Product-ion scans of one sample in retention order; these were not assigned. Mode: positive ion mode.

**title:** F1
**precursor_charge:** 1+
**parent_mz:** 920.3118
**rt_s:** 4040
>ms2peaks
> 147.066,8
> 149.045,51
> 167.056,9
> 184.074,6
> 207.033,14
> 209.012,5
> 221.085,100
> 222.085,6
> 225.043,76
> 226.044,4
> 239.095,40
> 281.052,38
> 285.010,4
> 295.103,24
> 299.062,36
> 355.071,13
> 359.029,3
> 369.123,9

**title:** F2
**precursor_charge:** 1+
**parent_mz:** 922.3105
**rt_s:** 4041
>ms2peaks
> 149.045,58
> 167.056,10
> 207.033,14
> 221.085,100
> 222.085,23
> 223.081,18
> 225.043,73
> 226.044,16
> 227.039,13
> 239.095,39
> 240.096,10
> 281.052,33
> 282.052,11
> 283.049,11
> 295.104,19
> 299.062,30
> 300.062,10
> 301.060,10

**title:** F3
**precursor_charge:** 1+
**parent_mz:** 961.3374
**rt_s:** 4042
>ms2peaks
> 778.837,3
> 842.694,3
> 875.775,7
> 876.698,5
> 897.921,2
> 900.737,4
> 901.885,8
> 902.629,7
> 918.620,2
> 925.788,17
> 926.956,16
> 942.958,18
> 943.889,100
> 944.869,41
> 945.605,3

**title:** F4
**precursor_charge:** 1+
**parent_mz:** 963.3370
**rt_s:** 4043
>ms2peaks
> 653.707,6
> 779.749,9
> 823.973,8
> 844.881,6
> 875.873,6
> 877.708,13
> 878.626,13
> 879.784,6
> 899.844,6
> 903.138,23
> 903.965,53
> 904.836,7
> 927.145,8
> 927.982,26
> 928.985,6
> 945.106,42
> 946.034,100
> 946.954,31

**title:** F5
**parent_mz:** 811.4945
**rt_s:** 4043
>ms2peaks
> 95.085,5
> 97.101,4
> 109.101,4
> 111.117,3
> 123.117,3
> 146.982,13
> 184.074,100
> 185.077,3
> 340.005,9
> 341.008,3
> 342.001,3
> 605.550,4
> 627.527,10
> 627.592,6
> 628.534,5
> 751.494,5
> 751.606,6
> 752.609,4

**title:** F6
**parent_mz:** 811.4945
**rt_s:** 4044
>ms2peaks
> 184.015,9
> 340.014,6
> 341.079,2
> 417.485,9
> 435.499,17
> 436.507,39
> 437.517,6
> 627.684,13
> 628.692,6
> 750.947,7
> 751.719,100
> 752.716,36
> 793.050,7
> 793.677,8
> 794.596,2

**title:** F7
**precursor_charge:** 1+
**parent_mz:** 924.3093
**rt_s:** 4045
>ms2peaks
> 149.045,70
> 151.042,19
> 167.056,15
> 221.084,100
> 222.085,39
> 223.081,46
> 225.043,75
> 226.043,28
> 227.040,34
> 239.095,37
> 240.095,14
> 241.092,18
> 281.051,24
> 282.052,16
> 283.049,21
> 299.062,28
> 300.062,16
> 301.059,22

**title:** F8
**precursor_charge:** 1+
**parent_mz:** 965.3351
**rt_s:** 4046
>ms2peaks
> 504.413,16
> 654.691,15
> 683.966,26
> 716.885,15
> 783.825,21
> 813.627,16
> 877.788,14
> 880.846,20
> 904.140,15
> 904.862,72
> 905.799,100
> 906.735,29
> 908.006,28
> 920.165,19
> 930.000,15
> 947.436,79
> 948.316,53
> 949.095,14

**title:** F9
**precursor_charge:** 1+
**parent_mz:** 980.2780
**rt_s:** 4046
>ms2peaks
> 147.066,13
> 149.045,74
> 207.033,12
> 221.085,93
> 225.043,63
> 239.095,37
> 266.999,10
> 281.051,93
> 285.010,34
> 299.062,90
> 326.967,11
> 341.018,81
> 344.977,22
> 355.070,100
> 359.029,83
> 400.985,18
> 415.037,51
> 429.089,27

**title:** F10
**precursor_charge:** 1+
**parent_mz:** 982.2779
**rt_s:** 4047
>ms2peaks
> 149.045,100
> 221.084,88
> 225.043,72
> 239.095,35
> 281.051,91
> 282.052,22
> 285.010,32
> 299.062,65
> 341.017,60
> 342.017,29
> 343.016,24
> 355.070,63
> 356.070,30
> 357.069,30
> 359.028,60
> 360.030,32
> 361.027,22
> 415.036,22

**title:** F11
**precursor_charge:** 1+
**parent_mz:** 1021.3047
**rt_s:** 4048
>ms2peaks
> 330.955,7
> 390.059,25
> 497.700,23
> 498.667,13
> 524.734,9
> 525.802,32
> 526.741,16
> 727.659,4
> 838.777,7
> 932.921,9
> 934.362,10
> 961.633,11
> 962.715,100
> 963.702,31
> 976.114,6
> 986.108,4
> 1004.202,27
> 1005.084,33

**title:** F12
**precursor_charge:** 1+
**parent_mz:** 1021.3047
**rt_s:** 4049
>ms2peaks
> 184.073,76
> 328.958,18
> 329.960,37
> 330.961,95
> 388.033,19
> 389.034,31
> 390.035,100
> 408.045,9
> 460.408,8
> 496.545,85
> 497.548,69
> 524.577,90
> 525.581,83
> 819.575,22
> 820.578,23
> 838.591,10
> 918.561,11
> 962.592,10

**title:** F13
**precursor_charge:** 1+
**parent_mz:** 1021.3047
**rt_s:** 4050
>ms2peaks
> 245.252,5
> 330.012,7
> 331.038,7
> 388.143,8
> 389.209,7
> 390.072,22
> 496.755,80
> 497.599,93
> 524.657,87
> 525.672,100
> 660.737,7
> 838.695,7
> 961.610,40
> 962.766,56
> 970.525,5
> 986.048,5
> 1003.039,14
> 1004.049,12

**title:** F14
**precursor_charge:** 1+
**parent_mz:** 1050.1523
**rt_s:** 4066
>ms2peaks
> 268.300,3
> 269.304,2
> 296.331,3
> 297.335,2
> 524.577,50
> 525.580,100
> 526.583,54
> 527.588,2

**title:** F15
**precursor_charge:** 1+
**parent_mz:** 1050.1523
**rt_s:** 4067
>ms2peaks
> 524.711,58
> 525.658,100
> 526.610,42

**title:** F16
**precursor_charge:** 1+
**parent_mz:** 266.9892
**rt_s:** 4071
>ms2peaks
> 97.066,4
> 100.087,3
> 109.104,3
> 111.150,3
> 121.139,4
> 123.118,7
> 151.180,4
> 169.181,7
> 203.109,6
> 206.206,3
> 207.181,7
> 209.192,7
> 211.236,4
> 223.173,4
> 224.158,4
> 231.237,15
> 235.208,4
> 249.212,100

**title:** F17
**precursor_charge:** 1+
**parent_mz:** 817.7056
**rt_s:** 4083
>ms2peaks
> 183.993,100
> 184.990,28
> 186.021,9
> 799.128,3
> 799.852,28

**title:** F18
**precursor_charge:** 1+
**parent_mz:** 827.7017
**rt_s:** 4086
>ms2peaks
> 184.024,100
> 185.059,2
> 575.492,3
> 767.798,5
> 768.643,5
> 769.927,2
> 809.783,32
> 818.375,4

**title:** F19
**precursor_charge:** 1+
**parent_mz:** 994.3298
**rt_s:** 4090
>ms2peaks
> 147.066,10
> 149.045,54
> 167.056,7
> 207.033,14
> 221.084,100
> 222.085,25
> 225.043,73
> 226.044,15
> 239.095,39
> 240.095,11
> 281.051,30
> 282.051,11
> 295.103,16
> 296.105,5
> 299.062,33
> 300.062,11
> 355.070,9
> 356.071,6

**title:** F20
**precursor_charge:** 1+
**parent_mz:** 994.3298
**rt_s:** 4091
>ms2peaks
> 147.066,8
> 149.045,49
> 167.056,8
> 207.033,15
> 209.012,5
> 221.085,100
> 225.043,76
> 227.023,3
> 239.095,41
> 281.051,39
> 285.010,4
> 295.103,17
> 299.062,34
> 313.114,2
> 341.017,3
> 355.070,12
> 359.029,3
> 369.121,7

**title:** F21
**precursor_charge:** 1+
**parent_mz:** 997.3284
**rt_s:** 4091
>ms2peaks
> 149.045,63
> 167.055,14
> 207.033,15
> 221.084,100
> 222.085,35
> 223.080,24
> 225.043,77
> 226.044,28
> 227.039,15
> 239.095,40
> 240.096,14
> 281.051,25
> 282.051,18
> 283.048,11
> 295.103,16
> 299.062,29
> 300.061,16
> 301.059,14

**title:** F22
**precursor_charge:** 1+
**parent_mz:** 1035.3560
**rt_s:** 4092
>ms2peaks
> 430.447,27
> 510.682,83
> 511.650,40
> 524.803,70
> 525.663,100
> 627.718,13
> 640.483,11
> 674.705,19
> 725.765,18
> 778.776,14
> 812.939,13
> 860.236,14
> 912.517,14
> 975.091,29
> 1002.122,15
> 1017.092,71
> 1018.174,41
> 1019.099,17

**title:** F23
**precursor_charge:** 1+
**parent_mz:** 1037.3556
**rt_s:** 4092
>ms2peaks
> 231.000,18
> 414.296,13
> 586.765,16
> 629.585,13
> 632.182,14
> 641.639,17
> 645.000,26
> 839.923,24
> 865.572,31
> 877.818,14
> 886.139,14
> 937.546,15
> 974.876,17
> 976.782,28
> 977.817,23
> 993.837,31
> 1019.168,86
> 1020.283,100

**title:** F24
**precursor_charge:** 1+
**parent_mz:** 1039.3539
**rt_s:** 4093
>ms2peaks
> 436.432,47
> 464.333,40
> 575.606,51
> 603.672,64
> 631.533,25
> 789.086,12
> 853.020,14
> 879.912,13
> 935.389,12
> 966.041,16
> 979.693,38
> 986.119,22
> 986.938,55
> 1004.965,52
> 1021.141,100
> 1022.054,28
> 1022.992,13
> 1030.146,15

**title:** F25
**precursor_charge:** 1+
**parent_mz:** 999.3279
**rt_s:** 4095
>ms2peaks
> 149.045,75
> 151.042,25
> 221.085,100
> 222.085,47
> 223.081,54
> 224.082,14
> 225.043,90
> 226.044,33
> 227.040,54
> 239.095,43
> 240.097,18
> 241.091,18
> 281.051,26
> 282.051,21
> 283.049,24
> 299.062,29
> 300.062,18
> 301.060,26

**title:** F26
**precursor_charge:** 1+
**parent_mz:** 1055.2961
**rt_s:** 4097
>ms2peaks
> 147.066,18
> 149.045,100
> 221.085,81
> 222.085,18
> 225.043,76
> 239.095,31
> 266.999,22
> 281.051,73
> 282.052,21
> 285.010,63
> 299.062,74
> 300.063,22
> 341.018,39
> 344.976,24
> 355.070,34
> 359.029,37
> 360.029,20
> 400.984,20

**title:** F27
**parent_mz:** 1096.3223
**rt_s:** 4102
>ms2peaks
> 490.497,17
> 494.585,11
> 533.708,15
> 603.833,14
> 655.863,14
> 713.055,13
> 716.305,19
> 737.681,14
> 895.854,12
> 965.078,19
> 1011.945,11
> 1034.251,51
> 1036.248,43
> 1037.304,14
> 1039.980,12
> 1060.183,32
> 1078.326,100
> 1079.204,69

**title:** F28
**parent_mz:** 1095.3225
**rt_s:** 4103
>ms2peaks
> 470.696,20
> 490.539,15
> 492.482,22
> 604.603,15
> 640.419,17
> 734.829,23
> 874.334,15
> 925.137,22
> 993.224,15
> 1008.501,16
> 1034.103,26
> 1035.196,23
> 1037.055,29
> 1040.021,20
> 1047.067,16
> 1059.296,17
> 1077.269,100
> 1078.206,69

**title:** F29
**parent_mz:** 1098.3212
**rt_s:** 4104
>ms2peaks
> 470.472,22
> 487.472,19
> 490.465,54
> 496.544,18
> 550.736,18
> 577.709,19
> 709.779,13
> 738.517,15
> 965.312,21
> 981.960,19
> 1038.299,31
> 1040.071,20
> 1056.172,20
> 1062.203,23
> 1064.057,16
> 1080.264,98
> 1081.234,100
> 1090.079,40

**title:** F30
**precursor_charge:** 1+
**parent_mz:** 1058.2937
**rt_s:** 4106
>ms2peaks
> 301.114,15
> 355.179,43
> 356.189,25
> 357.134,46
> 430.296,25
> 431.158,36
> 432.184,16
> 505.324,27
> 507.290,18
> 803.730,19
> 805.632,28
> 846.961,15
> 997.923,17
> 1020.877,34
> 1021.878,23
> 1022.762,100
> 1040.170,43
> 1041.189,33

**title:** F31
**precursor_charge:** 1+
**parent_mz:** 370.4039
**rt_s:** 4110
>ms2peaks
> 147.057,2
> 244.297,3
> 258.231,2
> 260.217,2
> 282.083,3
> 300.324,3
> 310.250,2
> 311.299,2
> 352.389,100
> 353.314,22
> 355.193,5

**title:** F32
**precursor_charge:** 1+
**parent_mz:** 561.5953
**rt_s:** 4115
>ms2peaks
> 123.121,8
> 137.060,9
> 151.124,8
> 165.188,12
> 179.192,9
> 207.180,7
> 267.299,8
> 281.316,7
> 295.357,8
> 309.330,12
> 365.395,9
> 463.479,13
> 477.652,13
> 503.133,7
> 505.573,12
> 534.689,35
> 543.619,100
> 544.538,19

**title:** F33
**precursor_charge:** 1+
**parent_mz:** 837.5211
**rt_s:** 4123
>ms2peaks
> 340.010,5
> 445.489,20
> 463.481,36
> 654.701,6
> 777.678,4
> 778.712,100
> 820.513,3

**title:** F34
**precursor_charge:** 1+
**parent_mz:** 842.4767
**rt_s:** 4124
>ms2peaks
> 184.006,100
> 185.073,4
> 521.547,9
> 571.596,2
> 573.703,3
> 575.669,6
> 597.567,3
> 781.971,3
> 782.783,8
> 783.712,4
> 823.855,16
> 824.849,16
> 825.875,10

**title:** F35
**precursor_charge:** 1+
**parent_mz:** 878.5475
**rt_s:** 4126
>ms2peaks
> 184.097,17
> 579.772,16
> 604.714,16
> 605.791,13
> 639.600,37
> 640.607,29
> 695.765,27
> 737.839,78
> 761.934,11
> 796.871,19
> 801.736,12
> 810.736,12
> 818.817,47
> 819.815,74
> 835.866,30
> 837.963,18
> 860.725,100
> 861.920,13

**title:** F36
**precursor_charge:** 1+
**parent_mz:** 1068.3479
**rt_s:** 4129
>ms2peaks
> 147.066,10
> 149.045,54
> 167.056,9
> 207.033,16
> 221.085,100
> 222.085,23
> 225.043,83
> 226.043,18
> 239.095,39
> 240.096,9
> 281.051,35
> 282.051,12
> 295.103,15
> 296.104,6
> 299.062,38
> 300.062,11
> 355.071,8
> 356.070,6

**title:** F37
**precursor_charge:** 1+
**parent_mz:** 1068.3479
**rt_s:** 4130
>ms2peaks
> 147.066,7
> 149.045,49
> 167.056,9
> 207.033,15
> 209.012,6
> 221.085,100
> 225.043,80
> 227.023,3
> 239.095,37
> 281.051,40
> 285.010,5
> 295.103,17
> 299.062,38
> 341.018,3
> 355.070,12
> 359.028,3
> 369.122,5

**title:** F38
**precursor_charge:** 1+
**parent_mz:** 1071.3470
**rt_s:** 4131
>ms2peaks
> 147.066,12
> 149.045,66
> 167.055,14
> 207.032,15
> 221.085,100
> 222.085,36
> 223.081,19
> 225.043,88
> 226.043,25
> 227.039,23
> 239.095,38
> 240.096,15
> 281.051,34
> 282.052,17
> 295.104,14
> 299.062,30
> 300.062,16
> 301.059,13

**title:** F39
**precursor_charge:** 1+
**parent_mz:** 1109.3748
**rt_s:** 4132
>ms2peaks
> 504.417,18
> 837.899,38
> 838.841,58
> 895.942,21
> 916.784,20
> 938.087,17
> 947.978,15
> 1008.305,42
> 1039.151,18
> 1048.051,16
> 1060.066,16
> 1065.968,20
> 1074.272,25
> 1075.869,27
> 1088.307,19
> 1092.269,100
> 1093.277,44
> 1094.321,17

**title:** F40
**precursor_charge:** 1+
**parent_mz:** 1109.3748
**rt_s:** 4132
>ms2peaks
> 504.517,83
> 532.469,12
> 605.692,20
> 748.806,11
> 769.145,11
> 778.790,9
> 837.858,82
> 920.468,9
> 1004.462,11
> 1035.239,15
> 1047.910,17
> 1049.291,16
> 1051.087,16
> 1052.449,9
> 1075.227,10
> 1091.198,100
> 1092.233,44
> 1097.734,11

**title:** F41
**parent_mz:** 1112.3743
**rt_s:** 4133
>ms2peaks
> 459.435,15
> 494.269,18
> 501.433,29
> 535.596,17
> 605.788,34
> 607.505,16
> 798.452,17
> 859.860,17
> 860.722,25
> 918.830,18
> 938.149,15
> 941.164,23
> 964.127,16
> 1036.482,16
> 1052.742,30
> 1081.093,21
> 1094.170,100
> 1095.261,58

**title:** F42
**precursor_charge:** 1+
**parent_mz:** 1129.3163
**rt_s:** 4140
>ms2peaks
> 149.045,87
> 221.085,100
> 225.043,79
> 239.095,43
> 281.051,72
> 282.052,21
> 285.010,48
> 299.062,64
> 300.063,20
> 341.018,60
> 342.018,25
> 355.071,77
> 356.071,36
> 357.068,27
> 359.029,69
> 360.029,24
> 361.026,20
> 415.037,22

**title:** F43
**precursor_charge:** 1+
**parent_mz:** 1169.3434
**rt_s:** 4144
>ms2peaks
> 419.213,26
> 482.224,23
> 547.264,27
> 557.532,21
> 559.485,36
> 693.794,25
> 856.375,33
> 884.633,21
> 1040.471,21
> 1082.055,36
> 1085.080,36
> 1093.821,22
> 1110.327,29
> 1112.914,21
> 1127.027,40
> 1134.049,55
> 1152.204,100
> 1153.268,82

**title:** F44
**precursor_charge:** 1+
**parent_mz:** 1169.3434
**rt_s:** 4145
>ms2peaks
> 529.412,12
> 535.667,15
> 543.474,19
> 546.601,15
> 550.854,16
> 556.068,18
> 564.375,14
> 575.105,18
> 578.662,12
> 705.895,14
> 837.856,19
> 917.233,15
> 1109.148,18
> 1109.986,14
> 1111.584,13
> 1133.579,14
> 1151.342,100
> 1152.291,49

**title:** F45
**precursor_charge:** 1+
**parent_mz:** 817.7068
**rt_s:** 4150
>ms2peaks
> 184.049,100
> 185.028,24
> 186.032,8
> 798.926,2
> 799.904,24

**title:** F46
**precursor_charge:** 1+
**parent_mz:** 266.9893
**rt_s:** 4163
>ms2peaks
> 123.072,14
> 150.945,6
> 153.094,6
> 167.149,8
> 169.130,28
> 179.188,6
> 185.167,5
> 193.216,10
> 203.116,7
> 207.233,13
> 209.066,5
> 211.183,9
> 221.191,15
> 225.145,12
> 231.238,18
> 232.183,7
> 248.180,10
> 249.243,100

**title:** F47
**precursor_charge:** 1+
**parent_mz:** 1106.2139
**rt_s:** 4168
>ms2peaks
> 296.332,26
> 297.335,17
> 298.339,3
> 300.326,3
> 534.599,4
> 535.602,7
> 536.606,3
> 552.609,61
> 553.612,100
> 554.615,43
> 555.617,5

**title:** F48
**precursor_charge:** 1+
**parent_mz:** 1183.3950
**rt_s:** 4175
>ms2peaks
> 354.332,18
> 442.355,14
> 551.778,14
> 552.651,17
> 573.674,24
> 598.626,17
> 632.836,28
> 763.848,14
> 777.822,15
> 933.101,15
> 952.987,25
> 990.427,21
> 1099.634,22
> 1129.955,14
> 1138.805,23
> 1141.070,25
> 1166.238,100
> 1167.031,33

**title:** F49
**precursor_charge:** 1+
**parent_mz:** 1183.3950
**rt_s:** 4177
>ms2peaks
> 375.248,15
> 548.650,35
> 557.520,15
> 563.532,23
> 576.778,24
> 608.717,16
> 727.765,14
> 798.745,18
> 929.502,20
> 983.611,22
> 1018.135,19
> 1095.062,17
> 1109.565,17
> 1121.696,17
> 1123.239,58
> 1124.234,19
> 1165.041,100
> 1166.083,56

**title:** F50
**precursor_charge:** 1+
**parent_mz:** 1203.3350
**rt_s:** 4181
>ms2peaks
> 281.019,77
> 282.066,52
> 340.981,39
> 355.074,49
> 356.066,64
> 357.197,58
> 360.155,28
> 429.126,86
> 430.147,94
> 431.152,80
> 432.130,30
> 503.001,56
> 505.313,38
> 553.992,31
> 653.701,100
> 1163.323,32
> 1187.223,63
> 1188.353,55

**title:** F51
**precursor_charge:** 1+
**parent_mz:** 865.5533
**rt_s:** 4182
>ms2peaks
> 340.048,14
> 491.562,100
> 681.827,2
> 805.760,23
> 806.757,11
> 807.703,3
> 847.159,2
> 848.041,5
> 848.754,6

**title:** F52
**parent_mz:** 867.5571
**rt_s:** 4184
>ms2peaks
> 95.085,5
> 97.101,4
> 109.101,3
> 111.117,3
> 123.117,3
> 184.073,100
> 185.077,7
> 264.269,3
> 340.005,6
> 341.006,3
> 342.001,5
> 616.534,2
> 723.489,4
> 782.566,6
> 807.643,3
> 809.549,3
> 865.631,3

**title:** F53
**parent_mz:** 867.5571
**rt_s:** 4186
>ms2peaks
> 184.090,24
> 340.144,24
> 341.116,13
> 342.019,10
> 473.564,67
> 491.594,86
> 492.692,54
> 493.693,100
> 552.827,8
> 553.861,10
> 584.652,9
> 782.877,41
> 807.825,45
> 808.764,16
> 809.753,54
> 849.084,25
> 849.979,40
> 850.777,10

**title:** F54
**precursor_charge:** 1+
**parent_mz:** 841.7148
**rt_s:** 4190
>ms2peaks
> 184.013,100
> 781.824,6
> 782.778,13
> 783.759,18
> 794.851,2
> 823.146,2
> 823.941,36

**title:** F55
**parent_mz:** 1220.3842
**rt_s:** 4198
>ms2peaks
> 281.143,51
> 282.133,16
> 283.088,22
> 295.159,81
> 296.111,18
> 297.101,18
> 299.311,14
> 300.086,12
> 301.180,20
> 369.238,100
> 370.187,50
> 371.196,57
> 372.113,16
> 373.156,13
> 838.779,13
> 1162.309,12
> 1202.174,46
> 1203.387,60

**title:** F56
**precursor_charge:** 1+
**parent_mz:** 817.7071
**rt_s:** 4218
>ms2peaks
> 184.047,100
> 184.993,23
> 185.999,7
> 799.185,4
> 799.896,25

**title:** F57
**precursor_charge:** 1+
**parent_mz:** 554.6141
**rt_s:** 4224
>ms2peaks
> 535.767,100
> 536.744,5

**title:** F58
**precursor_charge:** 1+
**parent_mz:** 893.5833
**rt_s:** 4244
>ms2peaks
> 183.967,6
> 339.947,14
> 375.335,5
> 501.586,89
> 519.543,100
> 524.816,6
> 552.820,5
> 610.611,7
> 635.750,5
> 636.708,6
> 637.609,4
> 808.676,15
> 833.741,8
> 834.623,6
> 835.627,9
> 874.993,9
> 875.895,29
> 876.723,12

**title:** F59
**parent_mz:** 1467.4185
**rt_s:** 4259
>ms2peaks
> 589.588,23
> 723.677,24
> 753.100,25
> 829.737,30
> 831.686,18
> 837.890,35
> 861.284,22
> 862.539,55
> 877.781,23
> 903.859,19
> 1263.733,20
> 1292.452,28
> 1349.534,26
> 1392.500,25
> 1409.542,18
> 1421.561,19
> 1425.382,20
> 1449.453,100

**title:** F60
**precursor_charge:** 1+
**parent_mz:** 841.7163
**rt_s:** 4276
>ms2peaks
> 184.002,100
> 781.874,5
> 782.754,7
> 783.922,2
> 785.897,4
> 794.850,3
> 823.072,3
> 823.893,35
> 825.086,4

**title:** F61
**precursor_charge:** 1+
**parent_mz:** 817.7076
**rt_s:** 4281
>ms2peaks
> 184.016,100
> 185.001,20
> 186.014,8
> 581.755,8
> 799.066,4
> 799.866,30

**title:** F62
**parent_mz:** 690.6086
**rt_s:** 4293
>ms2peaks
> 97.101,2
> 109.102,3
> 111.116,4
> 121.100,2
> 123.117,3
> 135.117,3
> 184.074,12
> 210.046,2
> 284.294,5
> 312.326,93
> 340.357,100
> 368.389,3
> 537.550,2
> 672.687,2
> 690.605,3

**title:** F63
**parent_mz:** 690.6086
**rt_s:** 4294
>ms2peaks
> 294.369,6
> 354.436,8
> 370.429,100
> 371.420,71
> 434.378,4
> 549.708,12
> 590.953,5
> 630.903,11
> 632.838,14
> 647.786,4
> 648.783,4
> 654.893,9
> 655.873,16
> 658.635,6
> 661.057,5
> 672.185,19
> 672.864,66
> 673.885,73

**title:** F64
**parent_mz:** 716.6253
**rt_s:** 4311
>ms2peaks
> 109.101,23
> 123.116,21
> 184.073,100
> 184.987,18
> 197.191,17
> 198.975,19
> 210.808,22
> 331.838,19
> 369.355,20
> 370.355,21
> 374.215,17
> 413.077,17
> 451.657,20
> 464.039,17
> 512.260,20
> 524.007,16
> 575.506,48
> 708.614,16

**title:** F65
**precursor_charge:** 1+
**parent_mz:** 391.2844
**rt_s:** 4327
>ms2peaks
> 71.106,10
> 113.059,27
> 148.972,100
> 166.995,21
> 261.058,13
> 279.115,88
> 373.424,3

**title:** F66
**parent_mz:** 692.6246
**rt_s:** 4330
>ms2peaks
> 101.908,14
> 107.938,16
> 141.954,15
> 145.161,13
> 172.173,15
> 184.073,100
> 185.883,17
> 256.166,14
> 293.127,18
> 355.104,17
> 356.390,33
> 574.045,16
> 587.347,16
> 617.385,15
> 670.773,20
> 676.529,17

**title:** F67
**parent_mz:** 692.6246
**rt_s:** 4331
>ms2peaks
> 184.147,3
> 300.372,3
> 325.046,2
> 352.422,5
> 354.427,4
> 369.412,30
> 370.385,77
> 371.433,39
> 533.601,3
> 538.788,3
> 632.713,6
> 634.681,3
> 646.941,3
> 656.997,4
> 660.801,3
> 674.917,33
> 675.840,100
> 676.628,3

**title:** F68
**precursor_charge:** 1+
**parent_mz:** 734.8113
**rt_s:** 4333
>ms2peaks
> 153.160,3
> 155.077,2
> 169.181,3
> 181.201,2
> 183.150,3
> 183.994,16
> 195.219,2
> 715.922,4
> 717.053,21
> 717.854,100
> 718.562,2

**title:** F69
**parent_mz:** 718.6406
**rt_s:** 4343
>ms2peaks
> 184.014,7
> 340.397,100
> 351.353,3
> 369.397,43
> 370.402,82
> 371.432,42
> 577.667,17
> 699.870,3
> 700.834,8
> 701.752,22

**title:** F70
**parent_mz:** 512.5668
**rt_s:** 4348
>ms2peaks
> 133.086,3
> 356.389,22
> 357.392,95
> 358.395,100

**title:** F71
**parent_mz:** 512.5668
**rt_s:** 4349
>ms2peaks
> 327.370,3
> 353.400,5
> 359.386,11
> 403.173,2
> 423.704,2
> 452.471,6
> 454.464,8
> 467.474,2
> 476.579,3
> 493.920,7
> 494.538,16
> 495.508,100
> 496.410,3

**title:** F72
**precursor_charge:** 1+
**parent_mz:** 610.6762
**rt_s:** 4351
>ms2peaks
> 282.317,3
> 283.320,3
> 296.332,65
> 297.336,71
> 298.339,9
> 300.327,8
> 301.330,8
> 325.367,4
> 339.383,4
> 352.395,53
> 353.398,80
> 354.401,14
> 356.390,7
> 357.393,9
> 591.666,57
> 592.670,20
> 608.672,10
> 610.679,100

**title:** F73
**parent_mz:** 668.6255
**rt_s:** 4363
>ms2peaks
> 244.226,2
> 283.352,4
> 311.374,7
> 340.144,3
> 354.035,2
> 366.280,2
> 369.422,35
> 370.371,100
> 371.377,65
> 522.753,2
> 528.085,2
> 578.954,3
> 592.063,5
> 610.548,3
> 632.748,6
> 639.724,2
> 650.627,25
> 651.688,20

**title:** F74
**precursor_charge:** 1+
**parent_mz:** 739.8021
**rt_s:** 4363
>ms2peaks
> 132.138,13
> 608.671,100
> 609.674,18

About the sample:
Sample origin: Homo sapiens
Instrument: LTQ Orbitrap Velos
Preparation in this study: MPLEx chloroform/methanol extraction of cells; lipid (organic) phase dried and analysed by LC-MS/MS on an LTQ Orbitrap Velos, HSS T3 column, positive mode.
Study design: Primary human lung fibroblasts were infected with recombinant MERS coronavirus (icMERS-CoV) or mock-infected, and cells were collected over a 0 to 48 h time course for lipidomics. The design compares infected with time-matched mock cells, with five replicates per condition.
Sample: treatment: icMERS-CoV infection; method: lipidomics LC-MS/MS, positive mode, HSS T3, LTQ Orbitrap Velos; material: primary lung fibroblasts; time: 24 h
Dataset: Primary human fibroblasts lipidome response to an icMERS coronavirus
